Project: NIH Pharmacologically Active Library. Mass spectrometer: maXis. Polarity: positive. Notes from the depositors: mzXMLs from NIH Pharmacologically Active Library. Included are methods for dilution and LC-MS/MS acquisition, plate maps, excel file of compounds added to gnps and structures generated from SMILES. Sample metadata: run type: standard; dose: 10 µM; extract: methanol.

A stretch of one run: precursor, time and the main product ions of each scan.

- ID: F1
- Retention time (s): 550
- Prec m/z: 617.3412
m/z & intensidad \\
162.933 & 22 \\
168.940 & 25 \\
180.947 & 34 \\
186.951 & 19 \\
220.987 & 15 \\
222.991 & 15 \\
233.014 & 19 \\
235.007 & 17 \\
240.960 & 100 \\
241.965 & 25 \\
242.955 & 82 \\
329.102 & 22 \\
331.108 & 21 \\
409.148 & 52 \\
411.143 & 17 \\
577.336 & 100 \\
578.331 & 22 \\
579.325 & 32 \\

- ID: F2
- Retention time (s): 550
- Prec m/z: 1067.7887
m/z & intensidad \\
263.190 & 10 \\
273.180 & 8 \\
313.180 & 50 \\
314.182 & 28 \\
329.213 & 9 \\
460.297 & 8 \\
486.463 & 7 \\
537.390 & 35 \\
538.406 & 11 \\
539.399 & 9 \\
545.385 & 9 \\
551.406 & 13 \\
551.862 & 10 \\
552.345 & 16 \\
553.383 & 100 \\
554.379 & 31 \\
555.380 & 7 \\
1001.727 & 8 \\

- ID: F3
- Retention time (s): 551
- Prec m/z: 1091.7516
m/z & intensidad \\
74.886 & 4 \\
144.022 & 4 \\
147.941 & 4 \\
240.954 & 20 \\
242.955 & 13 \\
243.963 & 4 \\
409.147 & 15 \\
410.141 & 9 \\
411.142 & 15 \\
537.392 & 6 \\
538.405 & 6 \\
557.490 & 4 \\
577.336 & 100 \\
577.413 & 5 \\
578.333 & 20 \\
579.331 & 41 \\
580.332 & 12 \\
581.339 & 4 \\

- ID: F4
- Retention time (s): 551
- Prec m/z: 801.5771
m/z & intensidad \\
180.945 & 61 \\
332.095 & 35 \\
375.694 & 49 \\
403.144 & 75 \\
459.260 & 56 \\
460.279 & 62 \\
509.139 & 65 \\
537.381 & 79 \\
543.365 & 65 \\
543.881 & 39 \\
544.874 & 46 \\
545.378 & 60 \\
545.868 & 45 \\
677.334 & 43 \\
749.353 & 100 \\
751.352 & 51 \\
752.347 & 46 \\
753.361 & 43 \\

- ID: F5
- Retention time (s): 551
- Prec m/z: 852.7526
m/z & intensidad \\
128.976 & 12 \\
133.026 & 13 \\
143.016 & 100 \\
161.024 & 20 \\
233.236 & 12 \\
254.884 & 13 \\
284.868 & 11 \\
329.218 & 31 \\
339.349 & 15 \\
486.006 & 13 \\
512.347 & 12 \\
537.369 & 11 \\
573.806 & 12 \\
598.783 & 12 \\
754.496 & 15 \\
755.475 & 21 \\
755.512 & 31 \\
807.993 & 12 \\

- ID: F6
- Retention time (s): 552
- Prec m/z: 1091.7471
m/z & intensidad \\
143.017 & 5 \\
151.147 & 5 \\
158.963 & 7 \\
226.952 & 7 \\
240.959 & 26 \\
242.956 & 17 \\
409.144 & 38 \\
410.149 & 12 \\
411.141 & 23 \\
412.146 & 5 \\
521.438 & 5 \\
537.388 & 8 \\
573.539 & 5 \\
577.331 & 100 \\
578.329 & 26 \\
579.329 & 64 \\
580.330 & 19 \\
581.336 & 7 \\

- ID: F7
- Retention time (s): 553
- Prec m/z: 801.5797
m/z & intensidad \\
180.945 & 30 \\
214.121 & 27 \\
329.104 & 54 \\
331.119 & 26 \\
375.687 & 31 \\
403.141 & 58 \\
405.127 & 42 \\
459.776 & 36 \\
460.277 & 32 \\
537.401 & 40 \\
538.395 & 32 \\
543.373 & 100 \\
543.463 & 28 \\
543.872 & 67 \\
544.358 & 78 \\
581.172 & 39 \\
749.364 & 44 \\
751.357 & 54 \\

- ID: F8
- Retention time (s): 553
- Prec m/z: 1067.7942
m/z & intensidad \\
263.198 & 11 \\
313.179 & 85 \\
314.182 & 14 \\
315.182 & 7 \\
365.130 & 4 \\
467.783 & 4 \\
537.394 & 21 \\
538.405 & 10 \\
539.401 & 4 \\
551.355 & 5 \\
551.413 & 4 \\
552.393 & 5 \\
553.385 & 100 \\
554.388 & 41 \\
555.386 & 10 \\
556.366 & 5 \\
556.396 & 4 \\
556.466 & 4 \\

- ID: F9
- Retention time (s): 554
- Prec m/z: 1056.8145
m/z & intensidad \\
369.202 & 1 \\
537.393 & 80 \\
538.396 & 100 \\
539.396 & 40 \\
539.580 & 1 \\
540.393 & 13 \\
541.397 & 2 \\
543.377 & 2 \\
545.368 & 1 \\

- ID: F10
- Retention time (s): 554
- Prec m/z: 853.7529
m/z & intensidad \\
111.123 & 24 \\
115.020 & 33 \\
143.015 & 100 \\
143.130 & 25 \\
156.103 & 30 \\
200.965 & 24 \\
210.970 & 24 \\
305.200 & 24 \\
329.214 & 32 \\
332.106 & 28 \\
337.122 & 25 \\
388.961 & 25 \\
442.998 & 26 \\
617.839 & 34 \\
675.987 & 31 \\
754.481 & 25 \\
755.500 & 32 \\
812.575 & 29 \\

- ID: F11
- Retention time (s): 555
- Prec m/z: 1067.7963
m/z & intensidad \\
263.198 & 15 \\
279.166 & 4 \\
313.180 & 81 \\
314.187 & 13 \\
431.780 & 4 \\
481.497 & 4 \\
482.756 & 4 \\
537.389 & 17 \\
538.402 & 8 \\
551.408 & 9 \\
551.879 & 5 \\
552.349 & 6 \\
552.381 & 5 \\
552.978 & 5 \\
553.383 & 100 \\
554.382 & 33 \\
555.392 & 23 \\
556.380 & 6 \\

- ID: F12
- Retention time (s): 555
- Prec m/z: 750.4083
m/z & intensidad \\
162.932 & 44 \\
169.029 & 28 \\
189.027 & 27 \\
217.986 & 21 \\
232.993 & 24 \\
240.953 & 30 \\
272.884 & 22 \\
317.033 & 27 \\
325.868 & 23 \\
339.980 & 31 \\
368.354 & 25 \\
537.391 & 31 \\
631.443 & 23 \\
678.475 & 22 \\
703.497 & 19 \\
709.371 & 100 \\
711.391 & 19 \\
712.380 & 35 \\

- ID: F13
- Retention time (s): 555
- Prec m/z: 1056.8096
m/z & intensidad \\
287.748 & 1 \\
355.335 & 1 \\
369.202 & 2 \\
370.209 & 1 \\
419.136 & 1 \\
420.074 & 1 \\
427.185 & 1 \\
468.304 & 1 \\
517.346 & 1 \\
537.279 & 1 \\
537.392 & 90 \\
538.014 & 2 \\
538.396 & 100 \\
539.394 & 55 \\
540.397 & 14 \\
541.396 & 3 \\
541.458 & 2 \\
542.389 & 2 \\

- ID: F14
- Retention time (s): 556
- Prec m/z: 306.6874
m/z & intensidad \\
87.077 & 42 \\
99.040 & 47 \\
99.944 & 43 \\
107.084 & 50 \\
110.972 & 44 \\
135.116 & 42 \\
162.935 & 54 \\
163.097 & 45 \\
169.050 & 43 \\
180.945 & 48 \\
181.947 & 47 \\
182.997 & 52 \\
184.992 & 64 \\
201.009 & 100 \\
211.138 & 47 \\
216.994 & 91 \\
219.010 & 44 \\
250.178 & 51 \\

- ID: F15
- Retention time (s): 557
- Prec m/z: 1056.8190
m/z & intensidad \\
236.978 & 2 \\
369.188 & 2 \\
384.987 & 2 \\
391.115 & 2 \\
394.341 & 2 \\
424.893 & 2 \\
523.123 & 2 \\
531.255 & 2 \\
533.776 & 2 \\
537.391 & 93 \\
538.396 & 100 \\
539.393 & 49 \\
539.973 & 2 \\
540.394 & 14 \\
541.392 & 5 \\
542.383 & 4 \\
544.871 & 2 \\
545.879 & 2 \\

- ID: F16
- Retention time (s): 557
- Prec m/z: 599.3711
m/z & intensidad \\
215.110 & 33 \\
216.983 & 85 \\
219.170 & 56 \\
234.993 & 68 \\
236.114 & 39 \\
238.030 & 45 \\
299.937 & 31 \\
355.181 & 30 \\
368.943 & 33 \\
385.170 & 100 \\
387.161 & 49 \\
395.306 & 30 \\
403.159 & 51 \\
409.745 & 38 \\
424.844 & 35 \\
466.742 & 33 \\
509.225 & 38 \\
534.729 & 32 \\

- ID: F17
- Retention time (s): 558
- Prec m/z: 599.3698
m/z & intensidad \\
160.987 & 35 \\
214.918 & 34 \\
216.982 & 95 \\
219.174 & 50 \\
234.992 & 100 \\
243.176 & 33 \\
271.010 & 33 \\
289.852 & 35 \\
364.868 & 34 \\
385.169 & 76 \\
387.168 & 32 \\
403.185 & 63 \\
403.316 & 33 \\
404.175 & 49 \\
409.684 & 30 \\
426.853 & 33 \\
434.191 & 35 \\
561.218 & 35 \\

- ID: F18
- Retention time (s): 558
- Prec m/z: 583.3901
m/z & intensidad \\
142.909 & 29 \\
160.979 & 25 \\
199.866 & 25 \\
201.008 & 100 \\
202.007 & 40 \\
219.018 & 84 \\
232.936 & 66 \\
237.028 & 26 \\
306.704 & 25 \\
344.889 & 27 \\
380.889 & 25 \\
387.210 & 41 \\
388.219 & 28 \\
405.210 & 28 \\
517.795 & 25 \\
527.706 & 26 \\
557.796 & 26 \\
581.374 & 28 \\

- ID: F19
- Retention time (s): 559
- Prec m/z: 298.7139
m/z & intensidad \\
103.997 & 29 \\
110.973 & 86 \\
121.934 & 34 \\
126.954 & 100 \\
128.986 & 38 \\
140.918 & 32 \\
144.963 & 51 \\
145.963 & 32 \\
158.927 & 43 \\
170.927 & 29 \\
171.101 & 34 \\
177.892 & 34 \\
180.985 & 36 \\
184.990 & 49 \\
212.148 & 29 \\
217.989 & 29 \\
232.926 & 45 \\
285.763 & 31 \\

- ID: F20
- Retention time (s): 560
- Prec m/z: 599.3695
m/z & intensidad \\
144.900 & 24 \\
170.913 & 25 \\
175.149 & 24 \\
198.938 & 26 \\
198.978 & 22 \\
210.999 & 27 \\
216.983 & 100 \\
219.173 & 26 \\
229.085 & 26 \\
234.995 & 77 \\
237.009 & 23 \\
247.015 & 22 \\
253.007 & 38 \\
303.138 & 27 \\
385.169 & 98 \\
403.185 & 88 \\
405.187 & 37 \\
470.516 & 22 \\

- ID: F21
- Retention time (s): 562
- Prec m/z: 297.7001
m/z & intensidad \\
126.951 & 49 \\
140.916 & 37 \\
144.962 & 74 \\
158.922 & 45 \\
162.975 & 27 \\
170.924 & 49 \\
180.944 & 27 \\
184.120 & 29 \\
185.017 & 30 \\
198.128 & 27 \\
212.952 & 28 \\
213.897 & 27 \\
214.915 & 100 \\
216.981 & 69 \\
234.988 & 51 \\
250.931 & 27 \\
252.931 & 30 \\
253.012 & 35 \\

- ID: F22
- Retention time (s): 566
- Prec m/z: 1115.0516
m/z & intensidad \\
113.069 & 17 \\
115.860 & 22 \\
176.028 & 19 \\
192.007 & 16 \\
194.035 & 100 \\
195.031 & 19 \\
195.105 & 12 \\
196.033 & 40 \\
197.076 & 13 \\
199.046 & 16 \\
199.130 & 19 \\
202.019 & 16 \\
204.013 & 13 \\
388.867 & 13 \\
569.438 & 13 \\
906.101 & 13 \\
922.043 & 12 \\
983.742 & 15 \\

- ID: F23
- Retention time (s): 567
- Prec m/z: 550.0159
m/z & intensidad \\
63.964 & 29 \\
113.966 & 26 \\
115.959 & 100 \\
153.000 & 24 \\
166.939 & 23 \\
170.924 & 22 \\
184.950 & 34 \\
232.926 & 23 \\
284.190 & 23 \\
308.977 & 23 \\
313.207 & 21 \\
347.864 & 25 \\
376.741 & 23 \\
397.891 & 23 \\
412.934 & 23 \\
426.890 & 24 \\
451.970 & 22 \\
530.311 & 24 \\

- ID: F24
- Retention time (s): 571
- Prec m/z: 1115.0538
m/z & intensidad \\
45.004 & 12 \\
66.094 & 11 \\
124.944 & 13 \\
131.086 & 15 \\
177.006 & 11 \\
178.022 & 11 \\
193.849 & 17 \\
194.033 & 100 \\
195.036 & 20 \\
196.033 & 48 \\
202.019 & 18 \\
213.988 & 14 \\
405.253 & 17 \\
524.693 & 15 \\
744.033 & 13 \\
784.900 & 11 \\
852.600 & 12 \\
922.984 & 15 \\

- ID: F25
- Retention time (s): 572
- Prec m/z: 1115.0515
m/z & intensidad \\
170.155 & 9 \\
177.019 & 9 \\
193.082 & 8 \\
193.885 & 8 \\
194.035 & 100 \\
195.034 & 15 \\
196.032 & 48 \\
196.153 & 11 \\
197.042 & 8 \\
218.995 & 8 \\
221.989 & 8 \\
624.481 & 11 \\
865.515 & 13 \\
884.075 & 10 \\
971.191 & 10 \\
988.054 & 9 \\
993.416 & 8 \\
1090.971 & 8 \\

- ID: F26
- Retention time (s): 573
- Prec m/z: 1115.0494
m/z & intensidad \\
127.884 & 7 \\
135.974 & 8 \\
136.936 & 7 \\
137.993 & 6 \\
142.172 & 8 \\
176.028 & 7 \\
194.034 & 100 \\
195.042 & 10 \\
196.031 & 58 \\
198.013 & 6 \\
202.019 & 9 \\
204.023 & 10 \\
514.264 & 9 \\
681.070 & 7 \\
829.701 & 7 \\
849.528 & 7 \\
860.369 & 7 \\
883.134 & 8 \\

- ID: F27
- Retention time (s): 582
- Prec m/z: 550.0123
m/z & intensidad \\
59.902 & 38 \\
115.960 & 100 \\
117.957 & 32 \\
148.007 & 31 \\
187.926 & 33 \\
238.847 & 34 \\
267.001 & 33 \\
289.882 & 40 \\
321.693 & 37 \\
339.004 & 34 \\
367.954 & 36 \\
396.478 & 34 \\
417.187 & 40 \\
429.192 & 35 \\
432.940 & 31 \\
442.493 & 51 \\
449.967 & 31 \\
525.162 & 33 \\

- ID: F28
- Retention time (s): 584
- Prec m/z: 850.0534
m/z & intensidad \\
129.087 & 40 \\
175.987 & 28 \\
196.987 & 27 \\
212.918 & 28 \\
309.936 & 31 \\
339.411 & 32 \\
350.982 & 26 \\
357.966 & 30 \\
358.038 & 30 \\
440.000 & 29 \\
583.981 & 49 \\
626.726 & 26 \\
648.406 & 28 \\
652.721 & 27 \\
676.984 & 38 \\
696.673 & 28 \\
808.011 & 100 \\
808.988 & 26 \\

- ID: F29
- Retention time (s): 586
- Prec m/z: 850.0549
m/z & intensidad \\
163.037 & 19 \\
216.947 & 21 \\
236.953 & 21 \\
319.943 & 24 \\
320.997 & 25 \\
380.657 & 31 \\
493.765 & 23 \\
610.465 & 23 \\
667.159 & 26 \\
675.987 & 20 \\
679.404 & 23 \\
687.662 & 20 \\
722.118 & 24 \\
770.033 & 22 \\
784.772 & 22 \\
807.997 & 100 \\
808.981 & 29 \\
809.017 & 21 \\

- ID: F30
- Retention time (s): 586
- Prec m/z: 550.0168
m/z & intensidad \\
95.011 & 30 \\
115.961 & 100 \\
117.960 & 24 \\
176.982 & 25 \\
185.947 & 27 \\
203.950 & 26 \\
227.936 & 29 \\
247.929 & 35 \\
249.930 & 25 \\
267.867 & 24 \\
313.221 & 23 \\
360.925 & 28 \\
392.853 & 32 \\
442.417 & 23 \\
451.480 & 31 \\
457.807 & 24 \\
512.469 & 24 \\
545.958 & 22 \\

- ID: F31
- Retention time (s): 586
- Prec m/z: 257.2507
m/z & intensidad \\
93.066 & 62 \\
139.985 & 36 \\
149.907 & 43 \\
150.915 & 52 \\
152.956 & 40 \\
160.911 & 55 \\
167.929 & 46 \\
168.957 & 39 \\
174.905 & 52 \\
178.921 & 20 \\
180.926 & 100 \\
183.907 & 46 \\
184.042 & 41 \\
185.931 & 37 \\
186.934 & 33 \\
216.921 & 45 \\
221.962 & 42 \\
228.898 & 30 \\

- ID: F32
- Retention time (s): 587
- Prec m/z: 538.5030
m/z & intensidad \\
140.983 & 74 \\
202.112 & 91 \\
337.178 & 59 \\
342.930 & 65 \\
343.877 & 98 \\
368.454 & 100 \\
377.452 & 67 \\
393.409 & 87 \\
394.903 & 72 \\
396.276 & 67 \\
424.479 & 87 \\
431.777 & 70 \\
439.232 & 72 \\
453.262 & 72 \\
454.525 & 67 \\
456.786 & 81 \\
479.343 & 69 \\
500.100 & 65 \\

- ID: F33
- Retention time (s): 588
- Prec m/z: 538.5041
m/z & intensidad \\
125.994 & 43 \\
229.965 & 34 \\
289.787 & 31 \\
297.777 & 38 \\
318.848 & 32 \\
330.958 & 33 \\
339.982 & 42 \\
368.821 & 38 \\
371.812 & 37 \\
377.885 & 33 \\
380.781 & 31 \\
381.461 & 36 \\
395.481 & 100 \\
442.459 & 31 \\
452.910 & 40 \\
471.302 & 37 \\
486.946 & 36 \\
515.962 & 31 \\

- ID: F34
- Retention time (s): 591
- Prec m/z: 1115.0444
m/z & intensidad \\
53.923 & 20 \\
82.037 & 16 \\
106.870 & 19 \\
133.983 & 16 \\
134.908 & 13 \\
143.967 & 20 \\
145.819 & 21 \\
194.035 & 100 \\
195.037 & 15 \\
195.078 & 20 \\
196.032 & 72 \\
221.989 & 20 \\
486.780 & 18 \\
792.782 & 28 \\
843.147 & 18 \\
847.731 & 16 \\
943.975 & 13 \\
1039.886 & 15 \\

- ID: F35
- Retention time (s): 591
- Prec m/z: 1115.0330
m/z & intensidad \\
176.025 & 13 \\
193.248 & 13 \\
193.984 & 17 \\
194.034 & 100 \\
196.036 & 46 \\
197.032 & 13 \\
204.061 & 17 \\
532.876 & 13 \\
608.981 & 13 \\
628.062 & 13 \\
757.996 & 18 \\
799.313 & 15 \\
816.699 & 15 \\
907.690 & 13 \\
921.975 & 23 \\
943.975 & 13 \\
989.450 & 15 \\
991.392 & 15 \\

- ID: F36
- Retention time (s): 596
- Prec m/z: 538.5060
m/z & intensidad \\
275.825 & 40 \\
284.949 & 47 \\
292.985 & 43 \\
306.882 & 45 \\
312.894 & 44 \\
325.797 & 45 \\
342.922 & 39 \\
389.829 & 42 \\
395.482 & 100 \\
405.498 & 44 \\
408.304 & 42 \\
435.760 & 50 \\
436.949 & 41 \\
442.479 & 60 \\
453.932 & 42 \\
453.966 & 40 \\
454.954 & 45 \\
509.459 & 41 \\

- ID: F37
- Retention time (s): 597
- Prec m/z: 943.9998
m/z & intensidad \\
226.957 & 32 \\
327.988 & 20 \\
397.418 & 48 \\
451.505 & 43 \\
463.283 & 22 \\
483.698 & 25 \\
498.459 & 38 \\
498.979 & 38 \\
621.059 & 30 \\
657.974 & 24 \\
659.879 & 20 \\
700.956 & 21 \\
715.245 & 28 \\
735.961 & 39 \\
798.672 & 33 \\
922.011 & 32 \\
942.453 & 20 \\
944.007 & 100 \\

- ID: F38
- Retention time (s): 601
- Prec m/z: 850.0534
m/z & intensidad \\
299.931 & 18 \\
398.879 & 18 \\
470.801 & 28 \\
505.809 & 23 \\
555.767 & 16 \\
597.683 & 22 \\
629.440 & 31 \\
637.716 & 17 \\
656.632 & 16 \\
675.977 & 33 \\
694.999 & 15 \\
711.695 & 15 \\
712.709 & 17 \\
714.719 & 16 \\
720.648 & 23 \\
808.006 & 100 \\
808.979 & 29 \\
809.025 & 20 \\
